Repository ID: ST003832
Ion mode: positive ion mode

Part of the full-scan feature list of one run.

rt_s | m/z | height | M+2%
323 | 157.061 | 8.1e4 | -
323 | 93.021 | 5.8e4 | -
323 | 270.315 | 4.5e4 | -
323 | 403.065 | 3.8e4 | -
325 | 515.079 | 8.9e4 | -
325 | 130.086 | 6.5e4 | -
325 | 266.087 | 5.5e4 | -
325 | 187.180 | 4.7e4 | -
325 | 126.066 | 3.5e4 | -
326 | 494.100 | 6.7e4 | -
326 | 252.086 | 6.6e4 | -
326 | 281.134 | 5.4e4 | -
326 | 601.213 | 5.2e4 | -
326 | 566.188 | 5.2e4 | -
326 | 157.170 | 4.7e4 | -
326 | 189.113 | 3.8e4 | -
328 | 164.067 | 6.0e4 | -
328 | 118.050 | 4.1e4 | -
329 | 609.225 | 1.5e5 | -
329 | 86.060 | 9.3e4 | -
329 | 205.191 | 6.2e4 | -
329 | 509.071 | 5.1e4 | -
329 | 85.028 | 4.5e4 | -
331 | 207.124 | 8.5e4 | -
331 | 460.074 | 4.9e4 | -
331 | 240.142 | 4.6e4 | -
331 | 344.045 | 4.2e4 | -
331 | 156.066 | 3.9e4 | -
331 | 272.150 | 3.8e4 | -
331 | 142.086 | 3.5e4 | -
333 | 130.061 | 2.6e5 | -
333 | 264.107 | 2.2e5 | -
333 | 112.051 | 1.2e5 | -
333 | 116.071 | 7.7e4 | -
333 | 386.128 | 4.8e4 | -
333 | 128.143 | 4.7e4 | -
333 | 576.203 | 4.0e4 | -
333 | 491.152 | 3.8e4 | -
334 | 190.082 | 2.6e5 | -
334 | 602.210 | 2.6e5 | -
